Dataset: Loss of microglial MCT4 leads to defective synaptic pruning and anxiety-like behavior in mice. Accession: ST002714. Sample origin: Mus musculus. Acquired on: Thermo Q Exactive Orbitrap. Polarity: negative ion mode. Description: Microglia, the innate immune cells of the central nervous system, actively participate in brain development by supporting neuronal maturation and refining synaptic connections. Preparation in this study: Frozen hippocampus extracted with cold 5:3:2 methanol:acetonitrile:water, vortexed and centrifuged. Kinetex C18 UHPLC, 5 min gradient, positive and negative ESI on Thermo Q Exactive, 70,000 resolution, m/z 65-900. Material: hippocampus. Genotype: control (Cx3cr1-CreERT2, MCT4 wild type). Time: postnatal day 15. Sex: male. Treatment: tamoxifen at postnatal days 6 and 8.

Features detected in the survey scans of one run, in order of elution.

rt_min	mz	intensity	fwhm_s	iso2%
3.24	763.510	6.1e3	6	-
3.24	450.296	5.5e3	3	-
3.25	187.081	6.6e3	16	-
3.26	118.003	9.8e4	2	-
3.26	107.024	8.2e4	2	-
3.26	100.998	7.8e4	2	-
3.26	69.008	7.8e4	2	-
3.26	94.003	7.0e4	2	-
3.26	102.008	6.8e4	2	-
3.26	97.003	6.0e4	2	-
3.26	95.024	5.5e4	10	-
3.26	103.016	5.2e4	2	-
3.26	107.011	5.1e4	2	-
3.26	89.013	5.0e4	9	-
3.26	184.062	4.9e4	35	-
3.26	65.997	4.5e4	2	-
3.26	123.030	4.2e4	8	-
3.26	186.041	3.7e4	11	-
3.26	109.003	3.6e4	2	-
3.26	163.025	3.3e4	9	-
3.26	175.061	3.2e4	35	-
3.26	121.998	3.0e4	2	-
3.26	138.029	3.0e4	9	-
3.26	133.998	2.9e4	12	-
3.26	123.019	2.8e4	2	-
3.26	111.018	2.6e4	10	-
3.26	93.019	2.4e4	2	-
3.26	79.029	2.3e4	10	-
3.26	132.030	2.1e4	12	-
3.26	200.057	2.1e4	26	-
3.26	79.016	1.9e4	2	-
3.26	149.009	1.6e4	13	-
3.26	148.025	1.5e4	20	-
3.26	126.029	1.3e4	8	-
3.26	191.056	1.1e4	32	-
3.26	215.068	1.0e4	22	-
3.26	407.265	1.0e4	7	-
3.26	204.088	1.0e4	44	-
3.26	536.407	1.0e4	27	-
3.26	121.022	1.0e4	11	-
3.26	369.257	9.4e3	17	-
3.26	306.200	9.2e3	24	-
3.26	109.998	8.8e3	8	-
3.26	226.073	8.5e3	6	-
3.26	123.006	7.5e3	6	-
3.26	240.076	7.4e3	23	-
3.26	167.020	7.4e3	3	-
3.26	375.269	6.6e3	3	-
3.26	818.590	6.4e3	3	-
3.26	215.104	5.9e3	5	-
3.26	537.382	5.8e3	4	-
3.27	121.028	4.9e4	5	-
3.28	156.000	7.0e3	2	-
3.28	85.028	6.2e3	8	-
3.28	255.087	6.0e3	5	-
3.28	187.097	5.9e3	6	-
3.28	115.002	5.4e3	3	-
3.29	193.072	7.5e3	5	-
3.29	108.032	6.8e3	10	-
3.30	68.013	4.5e4	10	-
3.30	96.008	2.7e4	7	-
3.30	67.029	1.8e4	9	-
3.30	84.008	1.6e4	45	-
3.30	105.032	1.1e4	8	-
3.30	123.066	7.0e3	7	-
3.31	106.036	3.5e4	9	-
3.31	137.045	1.5e4	19	-
3.31	116.932	1.3e4	3	-
3.31	163.061	6.2e4	36	-
3.31	174.077	2.7e4	34	-
3.31	108.055	2.5e4	15	-
3.31	200.093	2.5e4	19	-
3.31	212.978	1.5e4	38	-
3.31	125.034	1.3e4	16	-
3.31	81.044	1.2e4	34	-
3.31	133.990	1.1e4	38	-
3.31	228.088	9.7e3	19	-
3.31	74.023	9.1e3	9	-
3.31	80.915	8.8e3	35	-
3.31	84.019	8.7e3	23	-
3.31	122.054	8.0e3	18	-
3.31	173.065	7.8e3	37	-
3.31	100.002	7.6e3	8	-
3.31	110.974	6.7e3	3	-
3.32	157.014	2.3e4	6	-
3.32	117.027	8.5e3	4	-
3.32	201.052	8.3e3	14	-
3.32	187.036	7.0e3	4	-
3.32	147.019	6.0e3	9	-
3.32	113.034	5.2e3	3	-
3.34	161.082	3.4e4	35	-
3.34	156.055	2.3e4	35	-
3.34	183.067	2.2e4	18	-
3.34	121.059	1.2e4	14	-
3.34	115.029	1.0e4	14	-
3.34	107.995	1.0e4	8	-
3.34	174.030	9.3e3	20	-
3.34	94.011	6.8e3	5	-
3.34	176.045	6.1e3	4	-
3.34	203.056	6.0e3	7	-
3.35	144.043	3.3e4	8	-
3.35	197.057	2.5e4	15	-
3.35	128.011	2.2e4	11	-
3.35	167.035	1.9e4	6	-
3.35	183.041	1.8e4	12	-
3.35	162.041	1.6e4	14	-
3.35	169.038	1.4e4	4	-
3.35	199.036	1.4e4	14	-
3.35	154.027	1.4e4	6	-
3.35	181.051	1.3e4	14	-
3.35	82.016	1.3e4	8	-
3.35	221.057	1.2e4	12	-
3.35	155.022	1.1e4	38	-
3.35	152.045	1.1e4	34	-
3.35	197.046	9.4e3	10	-
3.35	236.069	9.2e3	10	-
3.35	160.070	8.7e3	17	-
3.35	179.056	8.2e3	12	-
3.35	250.084	8.0e3	4	-
3.35	118.014	7.7e3	6	-
3.35	195.067	7.5e3	10	-
3.35	224.068	6.0e3	10	-
3.35	253.120	5.1e3	3	-
3.35	776.555	7.9e3	9	-
3.35	369.268	7.7e3	13	-
3.35	234.975	7.5e3	29	-
3.35	763.510	7.5e3	13	-
3.36	124.050	9.2e4	37	-
3.36	136.050	6.5e4	17	-
3.36	149.046	5.4e4	10	-
3.36	146.046	4.5e4	11	-
3.36	213.089	4.5e4	37	-
3.36	225.089	3.8e4	36	-
3.36	103.016	3.7e4	4	-
3.36	150.066	3.6e4	37	-
3.36	293.179	3.2e4	36	-
3.36	211.073	3.1e4	35	-
3.36	150.030	2.9e4	35	-
3.36	177.077	2.6e4	10	-
3.36	121.039	2.6e4	20	-
3.36	205.072	2.5e4	37	-
3.36	175.025	2.4e4	14	-
3.36	162.066	2.3e4	19	-
3.36	188.093	2.2e4	36	-
3.36	94.040	2.1e4	15	-
3.36	165.041	2.0e4	6	-
3.36	184.025	2.0e4	15	-
3.36	151.025	2.0e4	8	-
3.36	140.024	2.0e4	5	-
3.36	162.077	1.9e4	16	-
3.36	146.054	1.9e4	37	-
3.36	98.011	1.8e4	7	-
3.36	187.073	1.8e4	10	-
3.36	190.072	1.8e4	14	-
3.36	185.057	1.8e4	26	-
3.36	227.104	1.8e4	18	-
3.36	164.045	1.6e4	16	-
3.36	161.009	1.6e4	6	-
3.36	132.006	1.5e4	6	-
3.36	166.015	1.4e4	7	-
3.36	190.036	1.4e4	14	-
3.36	266.116	1.4e4	8	-
3.36	202.036	1.3e4	11	-
3.36	177.041	1.3e4	19	-
3.36	238.084	1.3e4	17	-
3.36	91.012	1.3e4	26	-
3.36	187.025	1.2e4	13	-
3.36	207.042	1.2e4	14	-
3.36	135.055	1.2e4	31	-
3.36	264.100	1.1e4	25	-
3.36	240.100	1.1e4	18	-
3.36	226.084	1.1e4	22	-
3.36	96.019	1.1e4	10	-
3.36	236.096	1.1e4	38	-
3.36	224.093	9.9e3	35	-
3.36	119.043	9.9e3	35	-
3.36	208.062	9.7e3	16	-
3.36	241.084	9.5e3	19	-
3.36	160.038	9.5e3	10	-
3.36	215.104	9.5e3	6	-
3.36	210.041	9.4e3	32	-
3.36	129.044	9.3e3	24	-
3.36	223.037	9.2e3	3	-
3.36	151.061	8.6e3	13	-
3.36	172.070	8.2e3	17	-
3.36	222.078	8.2e3	8	-
3.36	105.019	8.1e3	7	-
3.36	251.105	8.0e3	20	-
3.36	92.032	7.8e3	8	-
3.36	226.073	7.8e3	4	-
3.36	149.082	7.6e3	6	-
3.36	216.052	7.6e3	4	-
3.36	579.357	7.3e3	13	-
3.36	149.034	7.0e3	4	-
3.36	92.013	6.8e3	5	-
3.37	214.073	1.5e4	17	-
3.37	119.060	1.4e4	40	-
3.37	116.923	1.3e4	3	-
3.37	779.570	5.6e3	4	-
3.38	369.257	8.7e3	23	-
3.38	273.098	4.6e3	5	-
3.39	116.933	1.7e4	6	-
3.39	528.309	7.7e3	7	-
3.39	148.070	6.8e3	17	-
3.39	176.093	6.7e3	7	-
3.39	570.331	5.3e3	5	-
3.40	311.168	9.8e4	37	-
3.40	325.184	9.0e4	37	-
3.40	368.265	6.5e4	47	-
3.40	339.199	4.8e4	36	-
3.40	297.153	4.0e4	36	-
3.40	587.339	3.6e4	11	-
3.40	180.033	3.3e4	29	-
3.40	135.970	2.8e4	41	-
3.40	536.380	1.9e4	11	-
3.40	306.200	9.0e3	6	-
3.40	213.015	8.3e3	15	-
3.40	755.526	8.0e3	13	-
3.40	513.361	7.3e3	5	-
3.40	278.116	7.2e3	8	-
3.40	453.271	7.1e3	13	-
3.40	313.164	7.1e3	5	-
3.40	227.092	6.6e3	6	-
3.40	276.029	6.2e3	7	-
3.40	794.546	6.0e3	6	-
3.40	655.457	5.8e3	6	-
3.40	115.002	5.7e3	3	-
3.40	611.328	5.4e3	3	-
3.41	269.248	1.0e4	11	-
3.41	590.338	5.5e3	9	-
3.41	289.129	5.1e3	5	-
3.42	237.098	8.5e3	9	-
3.42	451.324	7.7e3	9	-
3.42	612.385	6.3e3	9	-
3.43	121.028	6.2e4	10	-
3.43	367.214	7.5e3	9	-
3.43	112.986	7.3e3	5	-
3.43	99.044	6.7e3	7	-
3.43	85.028	6.0e3	2	-
3.43	243.123	5.6e3	6	-
3.44	276.053	8.7e3	4	-
3.45	80.000	5.3e4	3	-
3.45	168.988	2.6e4	40	-
3.45	485.271	9.4e3	28	-
3.45	229.108	8.4e3	29	-
3.45	743.542	8.0e3	9	-
3.45	279.233	7.2e3	7	-
3.45	580.360	7.0e3	14	-
3.45	537.383	7.0e3	4	-
3.45	387.293	6.9e3	4	-
3.45	149.993	6.8e3	17	-
3.45	207.011	5.6e3	3	-
3.46	155.035	6.8e4	11	-
3.46	132.019	6.5e4	11	-
3.46	102.008	5.0e4	3	-
3.46	119.024	4.6e4	11	-
3.46	156.030	4.2e4	11	-
3.46	103.016	3.8e4	3	-
3.46	132.038	2.8e4	35	-
3.46	158.035	2.7e4	11	-
3.46	198.041	2.1e4	7	-
3.46	131.011	2.1e4	2	-
3.46	135.019	1.8e4	12	-
3.46	114.008	1.5e4	9	-
3.46	158.010	1.5e4	12	-
3.46	194.046	1.2e4	8	-
3.46	197.046	1.2e4	6	-
3.46	148.033	1.1e4	35	-
3.46	145.027	8.7e3	34	-
3.46	170.010	8.4e3	7	-
3.46	223.037	7.6e3	11	-
3.46	170.035	6.7e3	3	-
3.46	254.116	5.9e3	3	-
3.46	248.581	4.6e3	3	-
3.46	125.899	2.1e4	8	-
3.46	135.038	7.6e3	16	-
3.46	214.036	7.2e3	4	-
3.46	156.019	6.9e3	5	-
3.46	865.578	6.8e3	6	-
3.46	248.069	6.2e3	3	-
3.46	206.046	6.1e3	4	-
3.46	109.014	5.8e3	3	-
3.47	121.028	4.2e4	2	-
3.47	267.143	6.2e3	8	-
3.48	445.371	4.6e4	3	-
3.48	329.269	3.3e4	4	-
3.48	757.656	1.7e4	3	-
3.49	379.252	7.0e4	3	-
3.49	319.240	5.1e4	3	34
3.49	567.535	2.0e4	2	-
3.49	128.011	1.9e4	2	-
3.49	195.041	1.4e4	17	-
3.49	70.816	8.3e3	2	-
3.50	589.468	1.0e4	2	-
3.50	109.998	9.9e3	7	-
3.50	222.053	7.2e3	7	-
3.50	66.008	6.8e4	17	-
3.50	105.044	5.2e4	35	-
3.50	110.034	4.9e4	17	-
3.50	82.039	4.7e4	18	-
3.50	82.028	4.6e4	17	-
3.50	119.035	4.2e4	35	-
3.50	97.039	3.5e4	18	-
3.50	138.066	3.3e4	18	-
3.50	96.055	3.2e4	15	-
3.50	80.024	2.6e4	10	-
3.50	115.013	2.2e4	13	-
3.50	98.034	2.0e4	7	-
3.50	85.003	1.3e4	28	-
3.50	178.061	1.2e4	13	-
3.50	758.659	8.5e3	2	-
3.50	84.019	7.5e3	16	-
3.50	73.028	5.7e3	3	-
3.51	140.045	1.1e4	27	-
3.51	187.081	8.8e3	14	-
3.51	236.069	7.7e3	17	-
3.51	222.078	7.4e3	5	-
3.51	110.974	7.1e3	9	-
3.51	108.032	7.0e3	12	-
3.51	149.082	6.6e3	13	-
3.51	166.061	5.6e3	4	-
3.52	128.011	1.9e4	5	-
3.53	78.917	8.3e3	37	-
3.53	298.156	5.3e3	2	-
3.53	122.071	4.9e3	4	-
3.54	147.066	9.8e4	37	-
3.54	171.066	9.3e4	35	-
3.54	186.077	8.5e4	36	-
3.54	180.033	3.8e4	6	-
3.54	146.071	3.7e4	38	-
3.54	135.066	2.8e4	18	-
3.54	252.100	2.3e4	25	-
3.54	148.061	2.2e4	18	-
3.54	210.078	2.2e4	35	-
3.54	312.172	1.9e4	21	-
3.54	134.058	1.7e4	36	-
3.54	239.104	1.6e4	18	-
3.54	266.151	1.5e4	37	-
3.54	158.071	1.3e4	35	-
3.54	243.099	1.1e4	35	-
3.54	176.093	9.4e3	5	-
3.54	228.088	9.1e3	15	-
3.54	191.093	8.9e3	13	-
3.54	151.061	8.9e3	13	-
3.54	122.054	8.9e3	12	-
3.54	215.104	8.5e3	14	-
3.54	174.066	8.4e3	14	-
3.54	164.082	6.5e3	3	-
3.55	536.407	8.5e3	15	-
3.56	512.361	3.9e4	16	-
3.56	679.547	3.9e4	15	-
3.56	393.296	1.3e4	26	-
3.56	211.037	7.4e3	18	-
3.56	117.027	7.3e3	6	-
3.56	239.068	7.0e3	5	-
3.56	176.045	6.2e3	5	-
3.56	216.052	6.1e3	9	-
3.56	200.020	5.7e3	7	-
3.56	654.461	5.4e3	2	-
3.57	172.062	9.3e4	35	-
3.57	198.078	4.5e4	17	-
3.57	146.035	4.2e4	11	-
3.57	160.062	2.9e4	37	-
3.57	199.073	2.3e4	35	-
3.57	212.093	1.9e4	37	-
3.57	216.088	1.2e4	36	-
3.57	115.029	8.7e3	16	-
3.57	92.032	8.5e3	16	-
3.57	237.053	7.8e3	9	-
3.57	105.019	7.4e3	3	-
3.57	235.073	7.3e3	11	-
3.57	77.013	7.2e3	9	-
3.57	307.194	5.6e3	2	-
3.58	144.055	4.5e4	35	-
3.58	196.062	3.0e4	17	-
3.58	128.011	2.1e4	3	-
3.58	201.088	1.5e4	36	-
3.58	165.077	1.4e4	18	-
3.58	120.043	1.2e4	40	-
3.58	154.040	8.7e3	32	-
3.58	195.067	8.0e3	16	-
3.58	204.052	7.7e3	9	-
3.58	188.020	6.8e3	6	-
3.58	224.068	6.0e3	12	-
3.58	142.023	5.4e3	3	-
3.61	409.311	4.6e4	3	-
3.62	121.028	6.3e4	9	-
3.62	276.029	3.4e4	3	-
3.62	279.029	1.3e4	4	-
3.62	112.987	9.4e3	5	-
3.62	842.530	7.1e3	4	-
3.62	248.034	6.7e3	3	-
3.62	73.028	6.3e3	4	-
3.62	344.173	5.8e3	7	-
3.62	241.108	5.0e3	3	-
3.62	642.571	4.9e3	4	-
3.63	118.917	2.0e4	4	-
3.63	251.105	9.1e3	13	-
3.63	279.111	6.2e3	3	-
3.64	193.072	5.6e3	5	-
